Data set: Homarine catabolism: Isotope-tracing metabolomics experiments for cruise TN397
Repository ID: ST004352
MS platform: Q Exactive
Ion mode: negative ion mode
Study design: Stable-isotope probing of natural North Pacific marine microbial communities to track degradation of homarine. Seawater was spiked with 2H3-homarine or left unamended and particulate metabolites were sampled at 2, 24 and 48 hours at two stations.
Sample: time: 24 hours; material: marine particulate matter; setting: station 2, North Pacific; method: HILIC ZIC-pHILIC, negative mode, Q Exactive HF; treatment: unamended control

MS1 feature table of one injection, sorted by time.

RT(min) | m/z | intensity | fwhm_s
10.93 | 624.995 | 8.1e4 | 18
10.93 | 836.010 | 7.6e4 | 13
10.93 | 352.989 | 6.9e4 | 28
10.93 | 836.675 | 5.9e4 | 21
10.93 | 838.672 | 5.8e4 | 23
10.95 | 189.088 | 5.1e4 | 11
10.95 | 519.988 | 5.0e4 | 26
10.96 | 491.489 | 7.3e4 | 23
10.96 | 695.334 | 6.6e4 | 22
10.96 | 499.657 | 5.1e4 | 14
10.98 | 118.050 | 2.0e5 | 12
11.02 | 110.925 | 2.6e5 | 21
11.02 | 126.903 | 1.3e5 | 8
11.02 | 191.019 | 4.7e4 | 8
11.04 | 80.964 | 1.9e5 | 6
11.04 | 128.900 | 8.6e4 | 10
11.04 | 96.918 | 8.1e4 | 6
11.04 | 61.001 | 8.0e4 | 8
11.04 | 132.867 | 6.8e4 | 14
11.06 | 92.927 | 5.4e5 | 26
11.06 | 94.924 | 3.6e5 | 16
11.06 | 146.866 | 1.6e5 | 35
11.06 | 144.869 | 1.6e5 | 34
11.06 | 148.863 | 5.7e4 | 21
11.06 | 114.919 | 4.7e4 | 17
11.07 | 134.883 | 1.5e5 | 5
11.07 | 92.959 | 1.4e5 | 11
11.07 | 79.956 | 1.3e5 | 11
11.07 | 330.061 | 1.2e5 | 17
11.07 | 100.970 | 6.6e4 | 11
11.09 | 155.910 | 4.3e5 | 4
11.09 | 157.908 | 3.7e5 | 4
11.09 | 130.956 | 3.4e5 | 6
11.09 | 134.894 | 2.9e5 | 10
11.09 | 217.930 | 2.6e5 | 4
11.09 | 219.927 | 1.9e5 | 4
11.09 | 286.912 | 1.2e5 | 10
11.09 | 136.891 | 1.2e5 | 9
11.09 | 183.052 | 7.6e4 | 8
11.09 | 159.905 | 7.6e4 | 5
11.09 | 288.909 | 6.3e4 | 15
11.10 | 257.939 | 1.4e5 | 14
11.10 | 181.966 | 1.2e5 | 6
11.10 | 215.033 | 1.1e5 | 6
11.10 | 108.936 | 8.8e4 | 8
11.10 | 204.051 | 8.4e4 | 4
11.10 | 167.836 | 6.4e4 | 7
11.10 | 211.931 | 5.3e4 | 15
11.10 | 170.833 | 5.0e4 | 10
11.12 | 209.934 | 1.5e5 | 7
11.12 | 94.956 | 6.2e4 | 17
11.12 | 172.024 | 5.1e4 | 7
11.13 | 82.960 | 6.4e4 | 25
11.13 | 167.057 | 5.4e4 | 37
11.13 | 169.833 | 5.3e4 | 12
11.15 | 210.059 | 1.1e5 | 16
11.15 | 215.074 | 1.0e5 | 88
11.15 | 93.020 | 9.4e4 | 14
11.15 | 112.014 | 9.0e4 | 22
11.15 | 68.024 | 7.7e4 | 26
11.15 | 100.003 | 5.6e4 | 40
11.15 | 74.961 | 5.1e4 | 20
11.16 | 136.051 | 2.9e5 | 33
11.16 | 76.987 | 2.7e5 | 5
11.16 | 122.035 | 2.1e5 | 12
11.16 | 111.055 | 1.9e5 | 22
11.16 | 99.019 | 1.7e5 | 16
11.16 | 108.019 | 1.6e5 | 4
11.16 | 140.046 | 6.1e4 | 11
11.16 | 297.973 | 5.6e4 | 7
11.18 | 112.998 | 2.1e5 | 42
11.18 | 61.027 | 7.6e4 | 17
11.19 | 89.023 | 1.4e5 | 56
11.19 | 171.138 | 4.7e4 | 30
11.21 | 90.970 | 5.2e5 | 10
11.21 | 154.061 | 1.6e5 | 14
11.21 | 112.985 | 6.4e4 | 25
11.22 | 286.107 | 1.7e5 | 10
11.22 | 195.051 | 1.5e5 | 9
11.22 | 214.080 | 6.5e4 | 18
11.22 | 179.057 | 4.6e4 | 12
11.24 | 312.131 | 4.0e5 | 8
11.24 | 72.992 | 1.2e5 | 16
11.25 | 74.993 | 4.2e5 | 12
11.25 | 191.056 | 9.8e4 | 17
11.25 | 250.130 | 8.7e4 | 10
11.25 | 236.114 | 7.7e4 | 14
11.27 | 165.040 | 1.8e5 | 12
11.27 | 145.013 | 7.8e4 | 9
11.27 | 211.912 | 5.4e4 | 5
11.27 | 96.918 | 4.7e4 | 5
11.29 | 95.975 | 2.7e5 | 14
11.29 | 212.236 | 4.9e4 | 7
11.30 | 166.054 | 4.4e5 | 104
11.30 | 216.089 | 7.5e4 | 10
11.30 | 164.082 | 5.9e4 | 14
11.32 | 122.035 | 2.7e5 | 15
11.32 | 148.961 | 6.7e4 | 20
11.32 | 190.073 | 6.0e4 | 40
11.33 | 90.970 | 5.3e5 | 15
11.33 | 85.028 | 3.1e5 | 15
11.33 | 321.050 | 1.9e5 | 12
11.33 | 135.067 | 5.9e4 | 12
11.35 | 132.983 | 7.9e4 | 19
11.35 | 141.001 | 6.9e4 | 46
11.36 | 130.050 | 6.9e4 | 8
11.38 | 61.002 | 1.9e5 | 13
11.38 | 61.027 | 7.3e4 | 16
11.38 | 107.037 | 5.0e4 | 34
11.38 | 142.040 | 4.9e4 | 9
11.39 | 280.104 | 3.2e5 | 9
11.39 | 130.022 | 6.4e4 | 13
11.39 | 116.006 | 4.6e4 | 14
11.41 | 88.039 | 3.7e5 | 10
11.41 | 237.062 | 9.4e4 | 10
11.41 | 214.081 | 8.1e4 | 31
11.41 | 157.011 | 5.7e4 | 37
11.41 | 79.029 | 5.1e4 | 13
11.42 | 178.037 | 1.3e5 | 12
11.44 | 143.034 | 6.6e4 | 12
11.45 | 115.039 | 2.3e5 | 18
11.47 | 243.099 | 1.8e5 | 14
11.48 | 195.051 | 3.2e5 | 11
11.48 | 331.115 | 1.3e5 | 9
11.48 | 319.027 | 1.2e5 | 9
11.48 | 167.043 | 7.2e4 | 9
11.48 | 168.015 | 5.1e4 | 6
11.50 | 127.050 | 2.2e5 | 11
11.50 | 128.034 | 1.3e5 | 12
11.50 | 76.003 | 1.1e5 | 17
11.50 | 213.074 | 8.7e4 | 8
11.51 | 113.035 | 1.6e5 | 16
11.51 | 203.093 | 5.7e4 | 15
11.51 | 164.082 | 5.6e4 | 7
11.51 | 183.067 | 5.0e4 | 6
11.53 | 160.051 | 7.6e4 | 13
11.53 | 241.012 | 5.1e4 | 7
11.55 | 131.045 | 5.2e5 | 10
11.56 | 173.045 | 3.5e5 | 11
11.56 | 122.035 | 2.3e5 | 4
11.56 | 118.050 | 1.1e5 | 8
11.58 | 197.022 | 1.8e5 | 11
11.58 | 61.036 | 1.2e5 | 10
11.58 | 129.055 | 7.2e4 | 33
11.58 | 140.965 | 5.1e4 | 36
11.59 | 256.096 | 1.7e5 | 11
11.59 | 78.958 | 6.9e4 | 12
11.59 | 219.051 | 6.5e4 | 6
11.59 | 203.056 | 5.5e4 | 11
11.59 | 294.070 | 5.2e4 | 7
11.59 | 80.011 | 5.2e4 | 16
11.61 | 292.073 | 1.3e5 | 10
11.61 | 61.027 | 8.6e4 | 6
11.61 | 94.004 | 7.0e4 | 11
11.61 | 164.046 | 5.5e4 | 10
11.62 | 174.954 | 2.8e5 | 21
11.62 | 155.946 | 1.1e5 | 18
11.64 | 242.080 | 1.1e5 | 11
11.64 | 116.034 | 6.5e4 | 5
11.65 | 209.934 | 1.7e5 | 16
11.65 | 288.909 | 1.4e5 | 15
11.65 | 283.265 | 1.1e5 | 76
11.65 | 78.966 | 1.0e5 | 17
11.65 | 364.890 | 5.6e4 | 5
11.67 | 286.912 | 2.9e5 | 18
11.67 | 310.903 | 2.4e5 | 12
11.67 | 194.906 | 1.2e5 | 45
11.67 | 156.943 | 9.7e4 | 12
11.67 | 233.924 | 9.0e4 | 17
11.67 | 211.931 | 6.0e4 | 13
11.67 | 143.034 | 5.6e4 | 15
11.67 | 287.912 | 5.3e4 | 14
11.68 | 232.925 | 5.1e5 | 13
11.68 | 210.931 | 5.0e5 | 22
11.68 | 173.957 | 4.5e5 | 19
11.68 | 96.984 | 1.8e5 | 31
11.68 | 292.892 | 1.4e5 | 8
11.68 | 130.956 | 1.1e5 | 20
11.68 | 235.954 | 8.8e4 | 35
11.68 | 152.970 | 6.6e4 | 19
11.68 | 311.902 | 4.8e4 | 17
11.70 | 61.001 | 5.3e5 | 59
11.70 | 71.013 | 3.7e5 | 12
11.70 | 134.960 | 1.5e5 | 26
11.70 | 77.968 | 8.9e4 | 17
11.70 | 107.037 | 6.3e4 | 9
11.70 | 234.922 | 4.9e4 | 22
11.71 | 88.003 | 1.4e5 | 210
11.71 | 212.938 | 6.4e4 | 20
11.73 | 104.034 | 5.3e5 | 4
11.73 | 61.043 | 6.0e4 | 9
11.73 | 150.937 | 4.8e4 | 17
11.75 | 121.051 | 3.6e5 | 44
11.75 | 191.093 | 5.1e4 | 16
11.78 | 278.001 | 1.1e5 | 7
11.78 | 205.160 | 6.2e4 | 71
11.79 | 194.940 | 6.1e4 | 25
11.79 | 196.063 | 4.6e4 | 9
11.81 | 76.987 | 4.4e5 | 6
11.81 | 105.045 | 3.8e5 | 10
